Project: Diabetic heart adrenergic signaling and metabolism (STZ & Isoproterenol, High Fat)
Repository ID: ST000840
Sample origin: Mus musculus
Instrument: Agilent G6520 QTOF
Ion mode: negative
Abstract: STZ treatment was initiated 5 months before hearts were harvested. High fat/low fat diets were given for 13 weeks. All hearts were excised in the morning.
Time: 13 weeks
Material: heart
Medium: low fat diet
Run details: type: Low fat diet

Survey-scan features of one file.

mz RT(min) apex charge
176.034 3.58 1.4e3 -
384.277 3.58 1.3e3 -
861.517 3.60 2.1e3 -
393.236 3.60 1.6e3 -
271.092 3.60 1.4e3 -
848.543 3.60 8.6e2 -
815.509 3.62 3.6e3 -
383.279 3.62 3.5e3 -
743.452 3.62 2.9e3 -
858.510 3.62 9.3e2 -
415.220 3.62 9.1e2 -
157.110 3.62 8.8e2 -
812.493 3.62 8.6e2 -
900.539 3.63 1.9e3 -
924.462 3.63 1.6e3 1
846.583 3.63 1.5e3 -
762.482 3.63 1.2e3 -
804.514 3.63 8.4e2 -
369.103 3.63 8.1e2 -
860.514 3.65 3.9e3 -
385.293 3.65 3.4e3 -
114.023 3.65 2.0e3 -
874.527 3.65 1.9e3 1
285.085 3.65 1.9e3 -
986.564 3.65 1.3e3 -
828.518 3.66 2.3e3 1
744.463 3.66 1.4e3 -
848.559 3.66 9.5e2 -
85.023 3.68 1.6e3 -
479.154 3.68 1.1e3 -
735.384 3.68 1.0e3 -
858.501 3.68 9.9e2 1
922.460 3.70 2.0e3 1
283.017 3.70 1.2e3 -
257.215 3.70 1.2e3 -
407.145 3.70 8.7e2 -
229.183 3.71 1.8e3 -
249.170 3.71 1.3e3 -
258.058 3.71 1.1e3 -
193.112 3.71 1.1e3 -
219.127 3.71 9.7e2 -
479.159 3.71 8.6e2 -
177.154 3.73 2.0e3 -
208.060 3.73 1.1e3 -
742.504 3.73 8.2e2 -
409.219 3.75 2.7e3 1
511.305 3.75 2.7e3 -
135.109 3.75 1.7e3 -
368.218 3.75 1.5e3 -
733.369 3.75 1.4e3 -
901.545 3.75 1.3e3 -
657.541 3.75 8.8e2 -
163.139 3.75 8.7e2 -
959.614 3.75 8.5e2 -
387.188 3.76 2.7e3 -
1161.786 3.76 2.1e3 1
369.227 3.76 1.7e3 -
368.224 3.76 1.6e3 -
175.139 3.76 1.5e3 -
320.252 3.76 1.3e3 -
391.246 3.76 1.2e3 -
387.305 3.76 1.2e3 1
803.546 3.76 1.1e3 -
677.431 3.76 1.0e3 1
679.449 3.76 9.2e2 -
191.169 3.78 2.5e3 -
349.203 3.78 1.4e3 -
539.257 3.78 1.4e3 1
151.052 3.78 1.1e3 -
407.238 3.78 1.0e3 -
163.063 3.78 9.2e2 -
806.504 3.78 8.1e2 -
361.292 3.80 4.2e3 1
317.232 3.80 2.7e3 -
823.540 3.80 1.1e3 -
681.467 3.80 9.4e2 -
512.308 3.80 9.2e2 -
315.217 3.81 1.8e3 -
653.431 3.81 1.1e3 -
893.525 3.83 8.2e2 -
310.135 3.85 1.9e3 -
655.448 3.85 1.1e3 -
709.375 3.85 9.5e2 1
231.199 3.86 2.4e3 -
631.446 3.86 1.3e3 1
826.483 3.86 1.2e3 -
633.458 3.86 1.1e3 -
629.429 3.86 1.1e3 -
359.102 3.86 1.1e3 -
369.282 3.86 1.1e3 -
171.091 3.86 9.4e2 -
486.296 3.86 8.3e2 -
869.505 3.88 2.7e3 1
1139.802 3.88 9.8e2 -
738.487 3.88 9.3e2 -
607.446 3.90 2.5e3 1
850.529 3.90 1.0e3 -
263.223 3.90 1.0e3 -
635.478 3.90 8.6e2 -
485.290 3.91 3.0e3 -
1135.773 3.91 2.2e3 1
489.321 3.91 9.1e2 -
605.432 3.93 1.7e3 -
487.306 3.93 9.7e2 -
291.218 3.95 3.4e3 -
248.961 3.95 1.3e3 -
845.504 3.96 3.0e3 -
345.233 3.96 1.9e3 -
846.525 3.96 1.8e3 -
1138.800 3.96 1.7e3 1
299.241 3.96 1.2e3 -
635.186 3.96 1.1e3 -
95.007 3.96 1.0e3 -
611.475 3.96 1.0e3 -
101.017 3.96 9.8e2 -
339.296 3.98 1.9e3 -
609.459 3.98 1.3e3 -
762.490 3.98 1.2e3 1
1090.802 3.98 9.6e2 -
493.297 4.00 1.3e3 -
601.433 4.00 9.6e2 -
740.493 4.00 8.1e2 -
218.022 4.01 1.6e3 -
827.482 4.01 8.3e2 -
493.304 4.03 1.6e3 -
161.036 4.03 1.5e3 -
369.101 4.03 1.3e3 -
687.386 4.03 1.3e3 -
464.302 4.03 9.3e2 -
317.208 4.05 4.3e3 1
363.307 4.05 3.2e3 -
379.225 4.05 3.1e3 -
803.546 4.05 2.1e3 -
263.224 4.05 2.0e3 -
420.291 4.05 1.9e3 -
587.475 4.05 1.6e3 -
318.993 4.05 1.6e3 -
310.134 4.05 1.3e3 -
750.512 4.05 1.3e3 -
421.286 4.05 9.3e2 -
271.221 4.06 2.6e3 -
1068.813 4.06 2.1e3 1
716.495 4.06 1.8e3 -
640.519 4.06 1.4e3 -
1185.696 4.06 1.2e3 -
683.560 4.06 1.1e3 -
317.203 4.08 4.3e3 1
315.194 4.08 3.9e3 1
742.509 4.08 2.4e3 -
463.304 4.08 2.3e3 -
524.257 4.08 1.9e3 -
818.486 4.08 1.9e3 -
657.549 4.08 1.7e3 -
443.112 4.08 1.4e3 -
642.529 4.08 1.4e3 -
491.282 4.08 1.2e3 -
835.489 4.08 9.7e2 -
833.479 4.08 8.9e2 -
802.543 4.10 3.5e3 -
784.463 4.10 3.0e3 -
1036.756 4.10 2.8e3 1
418.276 4.10 2.4e3 1
804.524 4.10 1.8e3 -
1066.807 4.10 1.7e3 1
684.571 4.10 1.7e3 -
823.530 4.10 1.5e3 -
599.421 4.10 1.3e3 -
801.517 4.10 1.3e3 -
1070.777 4.10 1.1e3 -
686.371 4.10 8.6e2 -
793.508 4.11 3.3e3 1
788.508 4.11 2.5e3 1
592.341 4.11 1.8e3 -
261.209 4.11 1.8e3 -
143.026 4.11 1.8e3 -
824.497 4.11 1.6e3 -
297.127 4.11 1.5e3 -
826.493 4.11 1.5e3 -
778.516 4.11 1.4e3 -
780.519 4.11 1.0e3 -
616.340 4.11 9.4e2 -
362.225 4.11 9.0e2 -
751.510 4.11 8.9e2 -
791.505 4.13 4.1e3 -
1034.741 4.13 3.0e3 1
559.446 4.13 2.3e3 -
299.247 4.13 2.3e3 -
800.526 4.13 2.0e3 -
764.493 4.13 1.8e3 -
365.222 4.13 1.7e3 -
1198.180 4.13 1.5e3 -
1106.742 4.13 1.4e3 1
850.520 4.13 1.4e3 -
848.522 4.13 1.1e3 -
1186.699 4.13 1.1e3 -
744.499 4.13 1.1e3 -
1008.727 4.13 1.1e3 -
1072.760 4.13 9.2e2 -
822.515 4.15 3.9e3 1
557.433 4.15 3.3e3 1
1058.741 4.15 2.2e3 1
333.197 4.15 2.0e3 -
871.536 4.15 1.4e3 1
457.265 4.15 1.4e3 -
481.286 4.15 1.1e3 -
685.369 4.15 1.1e3 -
740.496 4.15 9.9e2 -
273.172 4.15 9.2e2 -
785.467 4.16 2.2e3 -
1082.743 4.16 2.1e3 1
658.547 4.16 1.7e3 -
805.517 4.16 1.2e3 -
847.537 4.16 9.7e2 -
435.277 4.18 4.2e3 1
533.433 4.18 2.2e3 1
394.278 4.18 1.8e3 -
834.482 4.18 1.5e3 -
555.417 4.18 1.3e3 -
786.483 4.18 1.0e3 -
945.600 4.20 2.0e3 1
746.476 4.20 1.8e3 -
1010.743 4.20 1.8e3 1
592.842 4.20 1.3e3 -
892.532 4.21 1.6e3 1
531.414 4.21 1.3e3 -
846.554 4.21 8.2e2 -
347.242 4.23 2.9e3 1
239.116 4.23 2.3e3 -
433.263 4.23 1.5e3 -
465.283 4.23 1.3e3 -
335.205 4.23 1.2e3 -
922.598 4.23 1.1e3 -
848.498 4.23 1.0e3 -
778.504 4.23 9.6e2 -
1174.180 4.25 3.7e3 1
467.298 4.25 3.2e3 1
661.370 4.25 1.9e3 1
876.538 4.25 1.2e3 1
765.511 4.25 1.1e3 -
852.517 4.25 1.1e3 -
659.365 4.25 1.0e3 -
898.462 4.25 9.6e2 -
835.479 4.25 8.6e2 -
156.054 4.26 2.6e3 -
744.466 4.26 1.7e3 -
195.128 4.26 1.5e3 -
559.282 4.26 1.2e3 -
1159.958 4.26 8.6e2 -
541.315 4.26 8.5e2 -
271.100 4.28 3.9e3 1
557.266 4.28 3.4e3 1
745.472 4.28 3.0e3 -
174.022 4.28 1.8e3 -
71.009 4.28 1.5e3 -
717.448 4.28 1.4e3 -
346.227 4.28 1.3e3 -
289.051 4.28 1.3e3 -
176.028 4.28 1.2e3 -
535.282 4.29 2.5e3 1
146.073 4.29 1.3e3 -
325.194 4.29 1.1e3 -
537.297 4.29 9.3e2 -
359.101 4.29 9.0e2 -
345.226 4.31 4.3e3 1
555.250 4.31 4.2e3 -
764.511 4.31 1.8e3 -
218.023 4.31 1.4e3 -
216.025 4.33 3.6e3 -
600.211 4.33 1.7e3 -
556.261 4.33 1.4e3 -
681.451 4.33 1.3e3 -
101.017 4.33 9.9e2 -
271.214 4.34 2.7e3 -
283.013 4.34 1.7e3 -
323.240 4.34 1.5e3 -
442.117 4.34 1.1e3 -
802.527 4.34 1.1e3 -
897.598 4.34 9.7e2 -
743.462 4.36 3.3e3 -
255.121 4.36 3.1e3 -
533.266 4.36 2.2e3 -
247.158 4.36 1.5e3 -
681.459 4.36 1.1e3 -
211.068 4.38 2.4e3 -
407.138 4.38 1.7e3 1
1148.165 4.38 1.6e3 1
573.377 4.38 1.5e3 1
123.999 4.38 1.4e3 -
479.156 4.38 1.2e3 -
355.187 4.38 8.6e2 -
59.009 4.39 4.1e3 -
599.208 4.39 3.0e3 -
609.350 4.39 1.9e3 1
439.270 4.39 1.6e3 1
465.131 4.39 1.6e3 -
212.062 4.39 1.1e3 -
633.338 4.39 9.1e2 -
406.140 4.41 4.0e3 -
531.251 4.41 3.2e3 1
601.212 4.41 8.6e2 -
235.157 4.43 2.5e3 -
198.063 4.43 2.2e3 -
1158.148 4.43 1.3e3 -
800.517 4.43 1.0e3 -
960.578 4.43 8.0e2 -
309.196 4.44 2.6e3 -
93.028 4.44 2.0e3 -
270.204 4.44 2.0e3 -
224.050 4.44 9.4e2 -
161.033 4.44 9.2e2 -
806.503 4.46 9.5e2 -
746.469 4.46 9.5e2 -
355.243 4.46 8.9e2 -
286.085 4.46 8.9e2 -
233.143 4.48 1.3e3 -
360.992 4.48 8.7e2 -
311.119 4.49 2.1e3 -
310.264 4.49 1.8e3 -
359.206 4.49 1.5e3 -
229.135 4.49 1.2e3 -
806.510 4.49 9.4e2 -
366.092 4.51 4.1e3 -
311.207 4.51 2.1e3 -
305.073 4.51 8.8e2 -
285.086 4.53 2.8e3 -
959.581 4.53 1.3e3 -
823.520 4.53 1.0e3 -
170.001 4.53 9.5e2 -
312.120 4.53 8.9e2 -
892.540 4.53 8.8e2 -
269.113 4.54 3.9e3 -
190.007 4.54 3.7e3 -
299.187 4.54 2.6e3 -
1037.038 4.54 1.8e3 -
343.107 4.54 1.7e3 -
241.081 4.54 1.2e3 -
1159.952 4.54 9.0e2 -
682.564 4.56 1.4e3 -
505.236 4.56 8.3e2 -
409.288 4.58 2.1e3 -
147.986 4.58 1.0e3 -
743.472 4.59 1.5e3 -
211.158 4.61 1.5e3 -
885.575 4.61 1.4e3 -
271.095 4.61 1.4e3 -
244.187 4.61 1.2e3 -
340.314 4.63 3.7e3 -
168.011 4.63 1.2e3 -
407.272 4.63 8.6e2 -
120.030 4.64 1.0e3 -
335.206 4.64 1.0e3 -
355.236 4.64 1.0e3 -
145.992 4.68 2.5e3 -
265.161 4.68 1.2e3 -
245.966 4.68 9.8e2 -
452.119 4.69 9.5e2 -
113.045 4.69 8.9e2 -
310.268 4.71 1.5e3 -
572.441 4.71 8.9e2 -
381.082 4.71 8.6e2 -
594.487 4.71 8.2e2 -
921.599 4.73 1.7e3 -
794.484 4.74 1.6e3 1
605.380 4.74 1.3e3 1
938.607 4.74 1.2e3 -
571.444 4.74 1.0e3 -
131.056 4.76 3.8e3 -
481.238 4.76 1.3e3 -
937.970 4.76 1.1e3 -
212.060 4.76 1.1e3 -
383.271 4.76 8.6e2 -
241.079 4.78 1.8e3 -
308.251 4.78 9.4e2 -
803.541 4.78 8.7e2 -
465.141 4.79 1.0e3 -
938.958 4.79 8.5e2 -
288.069 4.83 1.4e3 -
113.046 4.83 8.4e2 -
479.152 4.84 1.2e3 -
203.983 4.84 1.1e3 -
147.036 4.88 2.4e3 -
198.146 4.88 1.0e3 -
225.170 4.88 9.4e2 -
195.127 4.89 2.1e3 -
534.466 4.91 1.2e3 -
822.530 4.92 1.1e3 -
361.220 4.92 8.7e2 -
570.443 4.94 1.8e3 -
940.560 4.94 1.1e3 1
311.274 4.94 1.1e3 -
185.143 4.96 3.7e3 1
221.142 4.96 2.6e3 -
993.547 4.96 2.5e3 -
221.059 4.96 1.1e3 -
381.081 4.96 9.3e2 -
407.143 4.97 9.9e2 -
166.025 4.97 8.2e2 -
474.171 5.01 1.7e3 -
236.093 5.02 2.4e3 -
267.214 5.02 8.3e2 -
